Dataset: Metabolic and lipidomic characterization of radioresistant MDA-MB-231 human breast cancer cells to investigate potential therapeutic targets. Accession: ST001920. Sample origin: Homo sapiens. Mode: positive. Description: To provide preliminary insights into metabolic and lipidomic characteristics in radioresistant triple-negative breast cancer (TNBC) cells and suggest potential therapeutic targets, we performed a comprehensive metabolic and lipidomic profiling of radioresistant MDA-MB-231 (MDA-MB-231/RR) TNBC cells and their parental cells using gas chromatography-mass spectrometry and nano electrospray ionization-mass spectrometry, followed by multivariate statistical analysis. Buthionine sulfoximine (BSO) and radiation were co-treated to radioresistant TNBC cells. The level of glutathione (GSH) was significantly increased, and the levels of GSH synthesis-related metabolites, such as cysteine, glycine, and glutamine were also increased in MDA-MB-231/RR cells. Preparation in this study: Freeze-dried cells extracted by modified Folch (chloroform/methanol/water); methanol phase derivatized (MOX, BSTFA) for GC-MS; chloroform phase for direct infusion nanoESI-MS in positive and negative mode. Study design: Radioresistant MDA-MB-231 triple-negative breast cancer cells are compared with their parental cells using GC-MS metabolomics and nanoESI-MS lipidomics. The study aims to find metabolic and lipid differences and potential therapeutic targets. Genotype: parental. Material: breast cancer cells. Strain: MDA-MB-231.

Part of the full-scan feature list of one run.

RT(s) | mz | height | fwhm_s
38 | 817.4 | 2.2e4 | 3
38 | 822.5 | 2.2e4 | 7
38 | 849.6 | 2.0e4 | 1
38 | 626.3 | 2.0e4 | 3
38 | 795.5 | 1.9e4 | 4
38 | 806.5 | 1.5e4 | 3
38 | 593.2 | 2.7e4 | 8
38 | 759.5 | 2.7e4 | 3
38 | 808.5 | 2.4e4 | 4
38 | 718.7 | 1.7e4 | 1
38 | 827.9 | 1.6e4 | 2
38 | 590.9 | 2.2e4 | 5
38 | 1054.3 | 2.0e4 | 3
38 | 590.3 | 1.7e4 | 6
38 | 628.0 | 1.6e4 | 7
38 | 809.0 | 1.6e4 | 3
38 | 772.3 | 1.6e4 | 2
38 | 679.9 | 1.5e4 | 4
38 | 793.6 | 1.5e4 | 3
38 | 816.8 | 2.7e4 | 4
38 | 814.6 | 2.1e4 | 6
38 | 564.3 | 2.0e4 | 6
38 | 537.2 | 1.8e4 | 7
38 | 1042.7 | 1.7e4 | 6
38 | 780.5 | 1.5e4 | 5
38 | 821.2 | 2.0e4 | 5
38 | 833.9 | 1.8e4 | 3
38 | 703.7 | 1.8e4 | 5
38 | 824.1 | 1.7e4 | 4
38 | 840.6 | 1.6e4 | 2
39 | 614.9 | 2.1e4 | 10
39 | 768.2 | 2.1e4 | 4
39 | 1008.6 | 2.0e4 | 10
39 | 986.3 | 2.0e4 | 2
39 | 625.2 | 2.0e4 | 5
39 | 579.9 | 1.8e4 | 5
39 | 592.0 | 1.7e4 | 8
39 | 1033.3 | 1.7e4 | 6
39 | 1168.4 | 1.7e4 | 3
39 | 1071.9 | 1.6e4 | 6
39 | 707.5 | 1.6e4 | 2
39 | 730.5 | 1.6e4 | 9
39 | 681.1 | 1.5e4 | 1
39 | 718.5 | 2.5e4 | 5
39 | 814.5 | 2.0e4 | 7
39 | 564.7 | 1.8e4 | 4
39 | 811.4 | 1.5e4 | 7
39 | 792.6 | 1.5e4 | 4
39 | 944.9 | 1.5e4 | 5
39 | 627.0 | 2.4e4 | 5
39 | 796.2 | 2.0e4 | 5
39 | 792.3 | 1.9e4 | 7
39 | 1033.9 | 1.6e4 | 8
39 | 591.7 | 1.6e4 | 2
39 | 944.2 | 1.6e4 | 5
39 | 730.5 | 1.5e4 | 6
39 | 790.5 | 2.3e4 | 10
39 | 562.6 | 2.1e4 | 2
39 | 720.0 | 1.9e4 | 1
39 | 957.5 | 1.9e4 | 2
39 | 1072.9 | 1.5e4 | 2
39 | 624.7 | 2.3e4 | 11
39 | 532.3 | 2.2e4 | 3
39 | 748.6 | 1.8e4 | 5
39 | 1072.6 | 1.7e4 | 4
39 | 566.5 | 1.6e4 | 1
39 | 577.6 | 2.8e4 | 3
39 | 810.5 | 2.3e4 | 7
39 | 626.8 | 2.3e4 | 1
39 | 985.0 | 2.0e4 | 2
39 | 1083.4 | 1.6e4 | 1
39 | 585.7 | 1.5e4 | 1
39 | 676.9 | 2.0e4 | 9
39 | 640.6 | 1.9e4 | 9
39 | 766.5 | 1.8e4 | 4
39 | 613.1 | 1.8e4 | 3
39 | 744.4 | 1.6e4 | 6
40 | 823.6 | 1.8e4 | 3
40 | 813.5 | 1.5e4 | 4
40 | 798.3 | 2.0e4 | 7
40 | 795.4 | 1.8e4 | 3
40 | 833.6 | 1.6e4 | 2
40 | 1168.3 | 2.2e4 | 3
40 | 757.9 | 2.2e4 | 3
40 | 719.9 | 2.1e4 | 2
40 | 596.2 | 2.1e4 | 8
40 | 1058.4 | 1.8e4 | 1
40 | 984.4 | 1.6e4 | 4
40 | 1026.6 | 1.6e4 | 7
40 | 616.3 | 1.5e4 | 2
40 | 685.1 | 1.5e4 | 7
40 | 536.9 | 1.5e4 | 2
40 | 706.5 | 2.1e4 | 5
40 | 792.5 | 2.0e4 | 4
40 | 822.7 | 2.0e4 | 19
40 | 840.8 | 1.9e4 | 1
40 | 826.2 | 1.7e4 | 7
40 | 685.1 | 1.6e4 | 7
40 | 671.2 | 1.5e4 | 6
40 | 895.2 | 2.5e4 | 1
40 | 895.4 | 2.5e4 | 8
40 | 1130.9 | 2.3e4 | 1
40 | 832.4 | 2.1e4 | 5
40 | 1169.1 | 2.0e4 | 4
40 | 794.5 | 1.9e4 | 11
40 | 1015.3 | 1.6e4 | 2
40 | 689.3 | 1.6e4 | 1
40 | 789.8 | 2.4e4 | 4
40 | 1036.1 | 2.3e4 | 6
40 | 774.4 | 2.1e4 | 3
40 | 828.3 | 1.9e4 | 1
40 | 1043.1 | 1.8e4 | 1
40 | 985.7 | 1.7e4 | 4
40 | 776.8 | 1.5e4 | 10
40 | 703.5 | 2.1e4 | 11
40 | 623.1 | 1.8e4 | 6
40 | 531.8 | 1.7e4 | 2
40 | 824.3 | 1.6e4 | 6
40 | 576.8 | 2.3e4 | 7
40 | 641.0 | 1.7e4 | 9
40 | 504.7 | 1.7e4 | 1
40 | 659.4 | 1.6e4 | 1
40 | 813.4 | 1.5e4 | 11
41 | 896.2 | 1.9e4 | 4
41 | 756.6 | 1.7e4 | 1
41 | 770.5 | 1.6e4 | 5
41 | 532.1 | 2.8e4 | 8
41 | 799.8 | 2.4e4 | 3
41 | 597.0 | 2.1e4 | 2
41 | 832.4 | 2.1e4 | 13
41 | 806.9 | 1.7e4 | 1
41 | 606.5 | 1.6e4 | 12
41 | 523.0 | 1.5e4 | 3
41 | 684.0 | 2.6e4 | 1
41 | 734.5 | 2.9e4 | 6
41 | 808.4 | 2.1e4 | 5
41 | 1035.4 | 2.0e4 | 3
41 | 704.6 | 1.9e4 | 3
41 | 773.4 | 1.8e4 | 3
41 | 895.8 | 1.8e4 | 4
41 | 829.4 | 1.8e4 | 1
41 | 1042.4 | 1.8e4 | 3
41 | 825.7 | 1.6e4 | 5
41 | 670.5 | 1.6e4 | 3
41 | 943.8 | 1.6e4 | 5
41 | 825.2 | 1.6e4 | 3
41 | 609.3 | 2.5e4 | 2
41 | 1008.7 | 1.9e4 | 3
41 | 680.1 | 1.8e4 | 6
41 | 746.9 | 1.7e4 | 1
41 | 615.1 | 1.7e4 | 4
41 | 1037.1 | 1.5e4 | 1
41 | 812.4 | 1.7e4 | 4
42 | 772.6 | 2.0e4 | 3
42 | 790.7 | 1.7e4 | 1
42 | 775.5 | 1.6e4 | 3
42 | 1055.6 | 1.6e4 | 3
42 | 586.2 | 1.8e4 | 1
42 | 591.2 | 1.5e4 | 4
42 | 759.7 | 2.9e4 | 5
42 | 805.0 | 2.7e4 | 6
42 | 748.4 | 2.0e4 | 7
42 | 532.5 | 1.7e4 | 1
42 | 796.8 | 2.2e4 | 5
42 | 590.9 | 1.9e4 | 10
42 | 1035.3 | 1.7e4 | 2
42 | 630.8 | 1.7e4 | 5
42 | 975.7 | 1.6e4 | 2
42 | 642.0 | 1.6e4 | 6
42 | 676.4 | 1.5e4 | 6
42 | 721.4 | 2.3e4 | 4
42 | 631.1 | 1.8e4 | 5
42 | 522.3 | 1.7e4 | 2
42 | 707.6 | 1.7e4 | 6
42 | 1033.2 | 1.6e4 | 1
42 | 734.9 | 2.2e4 | 1
42 | 704.3 | 1.9e4 | 9
42 | 686.0 | 1.8e4 | 7
42 | 580.1 | 1.6e4 | 7
42 | 842.6 | 1.6e4 | 4
42 | 897.0 | 1.5e4 | 2
42 | 1014.9 | 1.5e4 | 1
42 | 595.8 | 2.3e4 | 10
43 | 985.1 | 2.0e4 | 2
43 | 607.3 | 1.8e4 | 7
43 | 1040.2 | 1.8e4 | 2
43 | 812.7 | 1.6e4 | 2
43 | 778.4 | 1.5e4 | 5
43 | 790.4 | 2.4e4 | 8
43 | 746.1 | 1.7e4 | 3
43 | 810.6 | 2.4e4 | 5
43 | 895.1 | 1.8e4 | 2
43 | 842.8 | 1.5e4 | 1
43 | 640.7 | 1.5e4 | 1
43 | 625.1 | 2.2e4 | 8
43 | 585.3 | 1.8e4 | 2
43 | 565.1 | 1.7e4 | 7
43 | 637.9 | 1.6e4 | 2
43 | 840.4 | 1.5e4 | 2
43 | 1039.5 | 1.5e4 | 2
